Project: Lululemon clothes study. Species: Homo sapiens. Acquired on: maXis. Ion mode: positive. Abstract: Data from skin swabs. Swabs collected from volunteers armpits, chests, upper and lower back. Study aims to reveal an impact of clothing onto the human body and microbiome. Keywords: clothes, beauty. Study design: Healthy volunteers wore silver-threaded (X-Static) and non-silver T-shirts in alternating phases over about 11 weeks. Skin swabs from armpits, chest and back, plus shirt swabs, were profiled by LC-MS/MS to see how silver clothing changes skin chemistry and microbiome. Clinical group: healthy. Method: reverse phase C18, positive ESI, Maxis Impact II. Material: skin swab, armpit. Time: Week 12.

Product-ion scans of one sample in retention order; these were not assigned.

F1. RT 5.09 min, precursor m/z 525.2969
1) 525.298=1000
2) 173.131=135
3) 197.135=135
4) 473.362=111
5) 99.078=94
6) 508.281=94
7) 422.266=92
8) 507.288=92
9) 131.083=87
10) 509.381=87
11) 162.022=83
12) 107.084=79
13) 509.304=79
14) 93.069=78
15) 171.117=78
16) 185.135=73
17) 187.149=70
18) 432.259=70

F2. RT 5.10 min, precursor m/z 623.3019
1) 623.306=1000
2) 209.079=252
3) 435.202=209
4) 398.222=180
5) 105.072=144
6) 436.208=131
7) 471.264=131
8) 363.137=121
9) 621.369=118
10) 621.443=118
11) 339.193=114
12) 516.274=114
13) 140.110=111
14) 244.146=111
15) 187.113=108
16) 563.407=108
17) 607.303=108
18) 267.159=101

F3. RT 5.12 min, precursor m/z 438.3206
1) 438.321=1000
2) 187.137=115
3) 102.055=104
4) 218.122=104
5) 119.090=101
6) 161.125=101
7) 277.221=101
8) 179.145=98
9) 125.095=92
10) 163.101=92
11) 165.116=92
12) 278.214=92
13) 91.055=89
14) 99.080=89
15) 143.103=89
16) 208.961=89
17) 227.112=89
18) 287.164=86

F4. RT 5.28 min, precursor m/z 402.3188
1) 402.322=1000
2) 85.030=328
3) 223.204=262
4) 371.181=240
5) 385.227=224
6) 109.099=208
7) 159.052=202
8) 237.032=197
9) 162.103=191
10) 172.074=186
11) 151.077=180
12) 195.168=164
13) 205.198=164
14) 204.126=158
15) 227.136=153
16) 201.122=148
17) 289.158=148
18) 342.128=148

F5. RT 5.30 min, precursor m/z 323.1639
1) 323.167=1000
2) 269.109=386
3) 176.083=362
4) 307.205=315
5) 141.045=299
6) 295.135=291
7) 163.073=268
8) 165.094=268
9) 289.152=268
10) 121.070=260
11) 151.073=260
12) 227.109=260
13) 239.066=260
14) 171.114=252
15) 145.082=244
16) 162.062=244
17) 171.081=244
18) 203.103=244

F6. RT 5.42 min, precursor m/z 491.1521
1) 334.096=1000
2) 335.098=180
3) 149.058=159
4) 475.104=135
5) 105.034=126
6) 389.086=81
7) 285.062=69
8) 371.077=63
9) 249.047=61
10) 273.068=53
11) 160.989=48
12) 489.254=47
13) 267.051=46
14) 489.322=43
15) 150.068=42
16) 301.181=42
17) 295.207=41
18) 345.063=40

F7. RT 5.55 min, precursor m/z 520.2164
1) 149.060=1000
2) 293.102=580
3) 338.273=367
4) 193.085=319
5) 105.035=292
6) 233.089=234
7) 518.328=223
8) 505.357=207
9) 150.064=202
10) 360.271=202
11) 271.135=186
12) 121.100=181
13) 294.213=181
14) 305.175=176
15) 483.341=176
16) 517.327=176
17) 111.078=165
18) 281.142=165

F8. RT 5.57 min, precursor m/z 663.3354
1) 663.335=1000
2) 475.230=175
3) 227.128=127
4) 437.221=96
5) 661.351=88
6) 249.110=86
7) 294.206=73
8) 417.277=73
9) 319.211=71
10) 438.217=67
11) 535.726=67
12) 594.427=67
13) 183.116=65
14) 305.175=65
15) 438.267=65
16) 157.087=63
17) 213.168=63
18) 265.158=63

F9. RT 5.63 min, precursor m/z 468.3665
1) 468.370=1000
2) 307.266=176
3) 159.118=154
4) 121.100=124
5) 137.131=112
6) 365.126=100
7) 123.081=97
8) 249.144=97
9) 405.272=95
10) 173.142=93
11) 309.270=93
12) 189.159=88
13) 191.180=88
14) 213.127=88
15) 308.284=86
16) 235.127=78
17) 251.198=78
18) 99.081=76

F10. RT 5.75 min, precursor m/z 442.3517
1) 442.353=1000
2) 85.027=90
3) 423.276=87
4) 423.327=87
5) 155.089=78
6) 312.208=74
7) 216.156=71
8) 281.246=71
9) 123.118=69
10) 126.135=64
11) 171.057=64
12) 174.142=64
13) 183.173=64
14) 397.357=64
15) 221.227=62
16) 284.195=62
17) 337.286=62
18) 440.295=62

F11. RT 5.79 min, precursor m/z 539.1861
1) 539.188=1000
2) 272.222=749
3) 537.235=74
4) 267.165=71
5) 331.219=71
6) 227.119=68
7) 272.165=61
8) 537.338=61
9) 207.139=59
10) 253.193=56
11) 279.198=55
12) 211.140=53
13) 437.253=53
14) 183.179=52
15) 203.127=52
16) 227.203=52
17) 523.338=52
18) 465.346=51

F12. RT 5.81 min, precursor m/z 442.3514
1) 442.354=1000
2) 317.213=175
3) 85.026=172
4) 423.324=164
5) 227.151=160
6) 244.133=146
7) 399.256=127
8) 249.140=119
9) 427.218=119
10) 111.055=112
11) 133.088=108
12) 163.152=108
13) 241.155=108
14) 407.310=108
15) 307.151=104
16) 272.218=101
17) 305.043=101
18) 322.311=101

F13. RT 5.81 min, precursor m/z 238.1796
1) 238.178=1000
2) 221.129=229
3) 150.126=217
4) 221.034=211
5) 193.178=193
6) 168.103=187
7) 121.102=181
8) 117.097=175
9) 123.116=169
10) 163.055=169
11) 164.130=169
12) 207.059=169
13) 192.180=163
14) 125.064=157
15) 163.075=145
16) 138.122=139
17) 177.158=126
18) 219.214=126

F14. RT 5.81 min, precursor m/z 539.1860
1) 539.188=1000
2) 537.322=230
3) 239.162=204
4) 227.202=200
5) 272.222=193
6) 537.360=185
7) 179.104=170
8) 138.066=158
9) 269.210=155
10) 89.062=147
11) 143.110=147
12) 249.188=147
13) 392.248=147
14) 97.112=143
15) 81.069=140
16) 133.072=140
17) 137.127=140
18) 229.076=136

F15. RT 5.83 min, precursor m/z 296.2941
1) 296.294=1000
2) 277.216=101
3) 248.113=68
4) 165.134=60
5) 189.125=58
6) 217.166=58
7) 175.147=52
8) 177.171=52
9) 181.087=52
10) 233.121=52
11) 294.205=52
12) 193.081=50
13) 217.128=50
14) 221.158=50
15) 91.053=48
16) 252.186=46
17) 201.147=44
18) 279.284=44

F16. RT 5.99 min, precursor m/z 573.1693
1) 573.172=1000
2) 107.082=44
3) 227.126=37
4) 107.058=36
5) 173.113=36
6) 233.075=35
7) 571.399=34
8) 169.104=31
9) 241.153=30
10) 539.364=30
11) 125.093=29
12) 189.111=29
13) 571.354=29
14) 211.140=28
15) 466.288=28
16) 526.300=28
17) 261.119=27
18) 313.318=27

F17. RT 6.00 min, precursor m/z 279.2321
1) 279.228=1000
2) 123.119=412
3) 95.085=399
4) 138.134=379
5) 222.125=327
6) 137.097=314
7) 99.085=261
8) 243.210=235
9) 223.162=229
10) 195.115=222
11) 109.097=216
12) 245.226=216
13) 181.119=209
14) 261.218=209
15) 178.130=203
16) 193.170=203
17) 261.145=203
18) 263.236=203

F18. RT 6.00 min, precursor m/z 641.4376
1) 641.442=1000
2) 137.132=870
3) 623.433=702
4) 639.425=458
5) 639.378=435
6) 95.083=427
7) 579.412=420
8) 605.431=420
9) 435.328=382
10) 623.383=382
11) 99.043=359
12) 215.147=359
13) 453.332=359
14) 227.113=351
15) 455.316=344
16) 495.299=336
17) 621.378=328
18) 197.157=305

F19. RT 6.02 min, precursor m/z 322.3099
1) 322.312=1000
2) 127.110=122
3) 320.696=115
4) 212.116=105
5) 211.076=101
6) 287.147=91
7) 177.087=88
8) 95.098=84
9) 143.084=81
10) 190.162=81
11) 137.095=78
12) 263.231=78
13) 202.098=71
14) 305.260=71
15) 135.115=61
16) 93.069=54
17) 101.055=47
18) 265.076=47

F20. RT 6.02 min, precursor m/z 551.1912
1) 149.061=1000
2) 105.036=498
3) 193.087=468
4) 341.100=298
5) 548.369=215
6) 145.099=205
7) 121.063=171
8) 508.983=166
9) 249.142=161
10) 293.213=161
11) 163.076=156
12) 202.171=151
13) 357.686=151
14) 210.117=146
15) 304.199=146
16) 414.298=146
17) 147.065=141
18) 405.280=141

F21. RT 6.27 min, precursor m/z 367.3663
1) 367.366=1000
2) 322.310=612
3) 365.133=314
4) 323.311=229
5) 114.086=181
6) 274.189=181
7) 201.142=170
8) 272.132=170
9) 365.280=170
10) 137.097=154
11) 283.121=149
12) 334.995=149
13) 351.176=144
14) 190.137=128
15) 243.117=128
16) 190.956=122
17) 271.209=122
18) 336.159=122

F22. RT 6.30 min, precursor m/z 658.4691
1) 561.395=1000
2) 227.201=632
3) 658.463=597
4) 562.401=481
5) 133.085=442
6) 655.410=352
7) 561.351=206
8) 656.426=190
9) 313.271=165
10) 609.353=165
11) 228.204=161
12) 144.073=152
13) 641.450=152
14) 185.132=139
15) 175.095=135
16) 220.132=135
17) 221.138=135
18) 648.440=129

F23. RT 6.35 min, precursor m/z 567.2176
1) 567.222=1000
2) 177.116=191
3) 565.370=183
4) 347.113=129
5) 318.187=100
6) 167.119=97
7) 445.269=97
8) 325.134=94
9) 369.262=94
10) 225.229=92
11) 298.247=92
12) 531.406=92
13) 87.051=89
14) 429.291=89
15) 229.158=86
16) 275.157=86
17) 279.202=86
18) 557.374=86

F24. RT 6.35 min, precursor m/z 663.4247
1) 227.133=1000
2) 483.357=945
3) 661.393=704
4) 245.139=648
5) 661.432=648
6) 313.277=519
7) 184.074=500
8) 163.114=417
9) 133.087=398
10) 265.099=352
11) 291.239=352
12) 293.207=352
13) 463.223=352
14) 237.121=343
15) 583.439=343
16) 352.201=333
17) 563.361=333
18) 113.060=324

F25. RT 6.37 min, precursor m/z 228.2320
1) 228.233=1000
2) 171.146=182
3) 149.061=151
4) 127.112=147
5) 129.087=131
6) 193.207=131
7) 155.138=127
8) 209.163=124
9) 93.068=120
10) 102.091=116
11) 183.068=108
12) 95.096=96
13) 109.099=96
14) 209.123=96
15) 116.951=93
16) 133.086=89
17) 211.132=89
18) 210.152=66

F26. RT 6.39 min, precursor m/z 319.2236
1) 319.223=1000
2) 117.104=183
3) 149.023=178
4) 141.094=167
5) 317.204=167
6) 91.063=161
7) 286.193=161
8) 246.229=150
9) 302.205=144
10) 134.103=133
11) 243.226=133
12) 123.118=106
13) 101.051=100
14) 213.145=100
15) 253.092=94
16) 128.075=78
17) 276.063=78
18) 283.273=78

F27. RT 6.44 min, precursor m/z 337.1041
1) 337.105=1000
2) 289.186=229
3) 335.262=229
4) 149.113=221
5) 199.035=221
6) 107.084=193
7) 282.164=179
8) 269.096=171
9) 233.173=157
10) 319.278=150
11) 299.118=143
12) 302.170=143
13) 317.239=143
14) 249.128=129
15) 330.752=100
16) 113.129=93
17) 173.111=93
18) 203.087=93

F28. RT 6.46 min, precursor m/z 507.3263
1) 507.327=1000
2) 489.365=134
3) 85.092=124
4) 207.173=121
5) 350.188=117
6) 468.288=117
7) 178.116=111
8) 219.148=107
9) 210.162=104
10) 505.308=104
11) 123.116=101
12) 189.114=101
13) 201.158=101
14) 265.145=101
15) 419.297=101
16) 355.282=97
17) 195.014=94
18) 228.202=94

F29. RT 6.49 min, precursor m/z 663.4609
1) 184.072=1000
2) 663.460=952
3) 661.449=216
4) 501.358=103
5) 660.401=101
6) 661.337=101
7) 391.178=98
8) 661.397=98
9) 135.117=89
10) 323.246=89
11) 477.294=89
12) 660.505=89
13) 429.364=84
14) 577.551=82
15) 608.403=82
16) 171.119=79
17) 276.207=77
18) 331.095=77

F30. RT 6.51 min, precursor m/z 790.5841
1) 790.584=1000
2) 133.083=327
3) 787.389=245
4) 95.086=209
5) 99.079=195
6) 694.474=177
7) 773.568=177
8) 769.515=173
9) 787.474=173
10) 125.057=168
11) 227.129=168
12) 291.193=164
13) 195.112=155
14) 257.179=150
15) 787.460=150
16) 355.274=146
17) 366.248=146
18) 163.113=141

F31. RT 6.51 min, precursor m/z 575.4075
1) 575.411=1000
2) 573.400=166
3) 227.131=112
4) 203.130=98
5) 409.298=77
6) 185.113=75
7) 137.113=73
8) 573.339=73
9) 121.104=71
10) 125.094=71
11) 163.072=71
12) 87.041=69
13) 133.099=69
14) 237.096=69
15) 267.139=69
16) 193.117=67
17) 340.217=67
18) 448.267=67

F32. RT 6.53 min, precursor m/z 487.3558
1) 487.362=1000
2) 485.342=128
3) 221.137=64
4) 174.076=61
5) 183.124=57
6) 384.728=55
7) 89.052=54
8) 152.107=51
9) 424.235=51
10) 89.067=49
11) 105.074=48
12) 146.104=48
13) 311.260=48
14) 453.379=48
15) 133.087=46
16) 299.232=46
17) 217.126=45
18) 85.065=43

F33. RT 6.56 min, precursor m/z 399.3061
1) 399.310=1000
2) 296.296=187
3) 397.290=97
4) 318.702=81
5) 99.117=76
6) 271.168=73
7) 94.079=71
8) 202.007=69
9) 232.134=69
10) 393.216=69
11) 269.236=66
12) 383.339=66
13) 187.004=64
14) 255.232=62
15) 111.074=59
16) 234.165=59
17) 389.701=59
18) 309.305=57

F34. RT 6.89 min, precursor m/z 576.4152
1) 576.415=1000
2) 472.415=120
3) 413.375=108
4) 414.379=98
5) 255.231=96
6) 175.143=77
7) 175.115=73
8) 568.281=73
9) 162.138=71
10) 189.122=67
11) 197.151=67
12) 385.227=67
13) 365.131=65
14) 164.142=61
15) 439.120=61
16) 229.085=59
17) 558.284=59
18) 561.361=59

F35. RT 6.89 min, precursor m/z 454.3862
1) 454.381=1000
2) 435.363=234
3) 85.041=217
4) 421.343=201
5) 451.318=190
6) 452.270=185
7) 211.061=179
8) 121.098=168
9) 153.082=168
10) 452.351=168
11) 122.090=163
12) 145.101=158
13) 211.200=158
14) 209.084=152
15) 235.147=152
16) 99.033=147
17) 103.026=147
18) 189.163=147

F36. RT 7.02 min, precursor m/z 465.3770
1) 465.380=1000
2) 177.114=534
3) 133.089=435
4) 315.290=435
5) 89.060=420
6) 283.177=359
7) 184.077=344
8) 300.064=321
9) 196.138=313
10) 271.261=305
11) 265.021=252
12) 89.079=244
13) 134.094=244
14) 99.117=229
15) 334.213=229
16) 356.129=229
17) 406.223=229
18) 109.101=221

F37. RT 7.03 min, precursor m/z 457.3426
1) 455.353=1000
2) 399.237=950
3) 397.341=850
4) 119.086=825
5) 208.182=775
6) 109.060=750
7) 109.100=750
8) 189.109=750
9) 234.937=750
10) 243.273=750
11) 438.159=750
12) 135.041=725
13) 200.152=725
14) 303.254=700
15) 322.278=700
16) 422.359=700
17) 435.167=700
18) 293.302=675

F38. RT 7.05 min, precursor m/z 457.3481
1) 457.347=1000
2) 455.189=113
3) 181.085=105
4) 147.080=102
5) 434.199=91
6) 317.059=88
7) 351.200=88
8) 437.326=88
9) 184.079=83
10) 199.061=83
11) 265.168=83
12) 299.194=83
13) 331.184=83
14) 439.252=83
15) 115.966=80
16) 203.181=77
17) 303.234=77
18) 437.122=77

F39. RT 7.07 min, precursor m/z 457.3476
1) 457.351=1000
2) 380.202=148
3) 381.325=127
4) 434.182=127
5) 147.114=120
6) 439.355=120
7) 429.353=113
8) 372.314=110
9) 435.195=110
10) 121.067=106
11) 262.179=106
12) 317.101=99
13) 340.196=99
14) 195.920=95
15) 299.263=95
16) 455.416=95
17) 95.085=92
18) 133.102=92

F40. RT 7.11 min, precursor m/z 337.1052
1) 337.105=1000
2) 175.078=242
3) 176.071=198
4) 250.034=198
5) 174.000=192
6) 156.092=170
7) 112.079=154
8) 135.108=121
9) 335.182=66

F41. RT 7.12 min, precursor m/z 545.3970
1) 545.403=1000
2) 143.107=127
3) 338.105=88
4) 98.104=75
5) 244.180=75
6) 152.078=73
7) 347.333=73
8) 388.180=73
9) 161.095=70
10) 191.180=70
11) 278.224=70
12) 406.327=70
13) 465.337=70
14) 215.144=68
15) 429.307=68
16) 390.322=66
17) 493.383=64
18) 543.056=62

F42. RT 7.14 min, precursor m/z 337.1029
1) 337.101=1000
2) 335.226=186
3) 253.051=153
4) 156.135=142
5) 302.181=142
6) 123.083=131
7) 327.285=131
8) 151.041=120
9) 321.239=120
10) 322.275=115
11) 320.190=104
12) 321.282=98
13) 335.172=98
14) 319.261=76

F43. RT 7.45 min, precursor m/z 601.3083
1) 601.310=1000
2) 315.097=136
3) 527.233=85
4) 471.181=67
5) 545.248=67
6) 501.253=66
7) 259.034=63
8) 179.065=59
9) 599.493=52
10) 599.427=50
11) 598.587=45
12) 369.111=42
13) 547.246=41
14) 598.485=40
15) 500.244=39
16) 528.231=37
17) 175.132=35
18) 316.098=35

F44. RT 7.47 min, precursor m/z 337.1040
1) 337.105=1000
2) 152.107=110
3) 166.047=79
4) 318.279=76
5) 123.114=72
6) 172.993=69
7) 197.123=69
8) 201.128=62
9) 312.324=62
10) 335.211=62
11) 335.244=58
12) 174.192=21

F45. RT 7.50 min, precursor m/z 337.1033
1) 337.106=1000
2) 335.218=371
3) 175.147=217
4) 281.128=175
5) 335.178=161
6) 205.033=154
7) 207.211=147
8) 271.171=147
9) 335.260=147
10) 131.896=42

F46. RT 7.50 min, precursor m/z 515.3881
1) 515.391=1000
2) 133.087=190
3) 513.348=166
4) 511.146=138
5) 512.980=128
6) 497.448=125
7) 115.076=114
8) 177.111=114
9) 495.363=111
10) 414.228=107
11) 183.100=104
12) 477.317=104
13) 127.148=100
14) 497.218=97
15) 169.106=93
16) 276.152=90
17) 320.222=90
18) 513.400=90

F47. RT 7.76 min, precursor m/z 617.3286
1) 617.330=1000
2) 615.497=76
3) 614.402=64
4) 615.392=59
5) 537.386=52
6) 93.990=51
7) 429.299=46
8) 313.267=44
9) 538.389=44
10) 175.115=43
11) 497.383=43
12) 156.977=42
13) 215.182=42
14) 221.079=42
15) 258.074=42
16) 453.319=42
17) 504.334=42
18) 615.440=40

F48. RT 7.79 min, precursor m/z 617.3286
1) 617.328=1000
2) 497.383=199
3) 427.360=170
4) 286.271=152
5) 428.405=148
6) 615.417=141
7) 235.111=137
8) 183.111=126
9) 183.081=123
10) 273.001=123
11) 535.362=123
12) 614.248=123
13) 201.161=119
14) 483.359=119
15) 109.097=112
16) 273.188=112
17) 603.477=112
18) 224.211=108

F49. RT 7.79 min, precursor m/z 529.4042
1) 529.409=1000
2) 450.392=175
3) 227.124=172
4) 449.384=150
5) 526.379=139
6) 527.397=135
7) 247.237=128
8) 260.145=128
9) 189.071=120
10) 239.161=120
11) 339.261=120
12) 239.131=117
13) 277.136=117
14) 339.289=117
15) 340.288=117
16) 449.324=117
17) 311.045=113
18) 429.378=113

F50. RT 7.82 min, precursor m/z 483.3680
1) 483.367=1000
2) 197.081=143
3) 189.114=134
4) 239.231=121
5) 481.353=110
6) 133.088=89
7) 233.148=83
8) 451.324=81
9) 227.034=78
10) 454.303=78
11) 141.047=76
12) 191.147=76
13) 474.299=76
14) 143.077=74
15) 173.134=74
16) 435.332=74
17) 101.059=72
18) 480.370=72

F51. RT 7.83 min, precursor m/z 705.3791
1) 705.382=1000
2) 585.432=137
3) 703.498=58
4) 603.439=56
5) 687.442=52
6) 605.452=50
7) 265.103=44
8) 277.139=43
9) 367.202=43
10) 625.465=43
11) 318.249=41
12) 199.148=40
13) 221.085=40
14) 300.086=40
15) 391.208=40
16) 233.075=38
17) 407.339=38
18) 425.351=38

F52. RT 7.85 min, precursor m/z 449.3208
1) 449.324=1000
2) 125.059=185
3) 180.146=172
4) 342.300=128
5) 429.370=128
6) 183.146=123
7) 231.031=123
8) 319.247=123
9) 95.049=119
10) 163.149=115
11) 403.322=115
12) 447.308=115
13) 153.079=106
14) 208.122=106
15) 381.217=101
16) 131.047=97
17) 296.232=97
18) 447.272=97

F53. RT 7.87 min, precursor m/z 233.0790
1) 233.078=1000
2) 164.112=262
3) 163.099=221
4) 128.102=205
5) 165.081=172
6) 218.110=148
7) 225.106=49

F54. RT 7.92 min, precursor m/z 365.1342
1) 365.134=1000
2) 123.116=207
3) 256.225=201
4) 147.113=189
5) 239.057=189
6) 111.111=172
7) 157.099=166
8) 335.024=166
9) 273.263=154
10) 347.180=154
11) 347.321=148
12) 311.100=130
13) 278.210=124
14) 241.198=118
15) 265.212=118
16) 322.302=65

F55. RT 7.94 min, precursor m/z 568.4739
1) 568.476=1000
2) 551.451=399
3) 163.156=308
4) 133.085=303
5) 552.454=283
6) 295.189=182
7) 183.134=177
8) 117.090=172
9) 167.074=172
10) 531.408=162
11) 327.200=157
12) 551.359=157
13) 101.070=151
14) 191.129=151
15) 109.100=146
16) 219.122=146
17) 221.095=146
18) 440.376=146

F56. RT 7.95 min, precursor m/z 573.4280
1) 573.428=1000
2) 366.132=99
3) 571.391=82
4) 209.133=65
5) 342.191=65
6) 369.150=65
7) 215.148=61
8) 234.173=59
9) 530.233=57
10) 183.104=53
11) 383.332=53
12) 199.068=51
13) 529.697=51
14) 537.383=51
15) 570.413=51
16) 164.875=49
17) 167.079=49
18) 259.027=49

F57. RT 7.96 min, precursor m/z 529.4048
1) 529.405=1000
2) 253.139=61
3) 514.460=42
4) 162.016=39
5) 304.257=38
6) 203.200=36
7) 229.112=36
8) 211.247=35
9) 509.386=35
10) 527.342=35
11) 229.145=34
12) 511.352=34
13) 245.189=33
14) 497.385=33
15) 161.092=31
16) 254.131=31
17) 254.242=31
18) 260.122=31

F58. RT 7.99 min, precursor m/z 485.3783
1) 485.379=1000
2) 115.110=193
3) 117.091=130
4) 175.132=117
5) 483.286=90
6) 465.405=75
7) 116.115=73
8) 331.207=67
9) 275.278=63
10) 81.028=61
11) 293.229=57
12) 482.394=55
13) 313.263=54
14) 173.153=52
15) 215.131=50
16) 483.011=50
17) 483.437=50
18) 125.092=48

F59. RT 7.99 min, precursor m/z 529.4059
1) 529.404=1000
2) 253.137=213
3) 201.169=194
4) 109.099=175
5) 165.128=147
6) 189.158=147
7) 428.312=147
8) 495.818=147
9) 527.393=142
10) 137.094=137
11) 167.105=133
12) 452.355=128
13) 243.116=123
14) 271.155=123
15) 239.229=118
16) 527.449=118
17) 511.392=114
18) 191.099=109

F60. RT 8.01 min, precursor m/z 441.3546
1) 441.352=1000
2) 439.505=294
3) 438.502=183
4) 139.140=136
5) 97.065=115
6) 131.087=108
7) 141.087=100
8) 235.168=100
9) 241.198=100
10) 439.367=97
11) 197.129=93
12) 251.128=93
13) 241.155=90
14) 283.088=90
15) 383.131=86
16) 394.309=82
17) 179.130=79
18) 394.451=75

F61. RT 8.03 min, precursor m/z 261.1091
1) 261.111=1000
2) 225.023=306
3) 169.084=250
4) 225.139=250
5) 171.120=241
6) 184.104=231
7) 244.159=222
8) 233.249=204
9) 139.072=176
10) 161.083=176
11) 227.164=130

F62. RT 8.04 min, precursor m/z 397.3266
1) 397.327=1000
2) 395.371=365
3) 296.294=240
4) 295.194=173
5) 308.161=163
6) 352.392=149
7) 382.406=144
8) 375.091=139
9) 95.084=135
10) 184.986=135
11) 280.281=125
12) 280.305=125
13) 395.329=125
14) 80.956=120
15) 99.081=115
16) 351.144=115
17) 328.796=111
18) 229.910=106

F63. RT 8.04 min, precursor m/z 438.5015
1) 438.503=1000
2) 135.083=160
3) 177.108=132
4) 436.387=132
5) 202.163=128
6) 239.233=125
7) 406.737=125
8) 159.120=121
9) 163.114=121
10) 97.101=117
11) 135.120=109
12) 107.089=105
13) 157.984=101
14) 225.118=101
15) 242.289=101
16) 163.152=93
17) 247.096=93
18) 385.291=93

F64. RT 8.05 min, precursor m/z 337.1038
1) 337.105=1000
2) 193.121=97
3) 317.211=94
4) 335.220=75
5) 176.074=72
6) 335.182=72
7) 279.195=60
8) 174.103=56
9) 223.213=56
10) 297.271=56
11) 139.112=53
12) 334.282=31
13) 189.090=19

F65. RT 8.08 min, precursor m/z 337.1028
1) 337.103=1000
2) 151.109=82
3) 109.103=79
4) 177.166=71
5) 181.124=71
6) 335.169=66
7) 195.137=61
8) 215.997=55
9) 137.132=50
10) 157.101=50
11) 318.041=24
12) 333.990=21

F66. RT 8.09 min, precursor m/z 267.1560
1) 267.155=1000
2) 209.113=294
3) 205.044=196
4) 155.997=147
5) 249.253=147
6) 167.103=126
7) 208.121=112
8) 249.140=49

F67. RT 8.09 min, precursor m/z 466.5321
1) 466.528=1000
2) 446.387=478
3) 447.393=360
4) 238.195=306
5) 162.141=279
6) 423.312=279
7) 95.084=270
8) 109.101=270
9) 125.086=270
10) 110.110=261
11) 251.181=261
12) 429.336=261
13) 451.349=261
14) 181.103=252
15) 285.115=252
16) 102.923=243
17) 191.135=243
18) 214.169=234

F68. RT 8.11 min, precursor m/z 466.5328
1) 466.533=1000
2) 133.085=202
3) 446.395=202
4) 203.226=172
5) 191.066=167
6) 99.077=162
7) 209.117=157
8) 241.189=157
9) 447.418=151
10) 143.088=146
11) 464.340=146
12) 328.293=136
13) 366.381=126
14) 415.108=111
15) 446.180=111
16) 464.379=111
17) 197.117=106
18) 195.104=101

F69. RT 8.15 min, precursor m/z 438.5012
1) 438.502=1000
2) 423.340=131
3) 421.387=124
4) 259.246=113
5) 147.123=106
6) 148.035=102
7) 186.226=102
8) 191.186=95
9) 253.193=95
10) 384.333=88
11) 281.055=81
12) 179.181=78
13) 402.374=78
14) 415.799=74
15) 369.311=71
16) 436.351=71
17) 175.150=67
18) 189.164=67

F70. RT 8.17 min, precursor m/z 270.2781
1) 270.281=1000
2) 97.107=175
3) 185.130=170
4) 147.061=144
5) 109.103=140
6) 235.900=109
7) 252.206=105
8) 142.135=100
9) 251.160=92
10) 223.139=87
11) 214.146=79
12) 227.284=70
13) 199.145=26

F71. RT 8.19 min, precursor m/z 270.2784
1) 270.279=1000
2) 240.109=141
3) 199.086=125
4) 106.959=113
5) 252.282=74
6) 268.150=70

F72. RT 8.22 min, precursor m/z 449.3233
1) 449.322=1000
2) 447.313=347
3) 161.092=280
4) 415.353=280
5) 123.111=271
6) 393.328=271
7) 180.139=254
8) 136.126=229
9) 97.098=212
10) 115.107=212
11) 350.299=203
12) 321.169=186
13) 369.306=186
14) 403.352=186
15) 315.230=178
16) 127.076=169
17) 270.891=169
18) 107.043=161

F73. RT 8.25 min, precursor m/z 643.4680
1) 369.226=1000
2) 387.240=830
3) 483.367=796
4) 455.368=680
5) 625.459=503
6) 388.238=469
7) 189.108=415
8) 227.125=415
9) 117.090=374
10) 643.477=347
11) 314.274=333
12) 640.497=333
13) 239.233=313
14) 313.273=313
15) 163.126=272
16) 371.205=272
17) 480.781=265
18) 431.376=259

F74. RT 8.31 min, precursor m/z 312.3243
1) 312.326=1000
2) 111.084=153
3) 140.044=140
4) 141.089=140
5) 195.135=128
6) 157.104=123
7) 227.046=123
8) 127.146=119
9) 168.152=119
10) 267.103=119
11) 295.184=119
12) 239.248=115
13) 205.030=111
14) 293.284=106
15) 296.190=106
16) 294.288=102
17) 156.989=94
18) 212.166=94
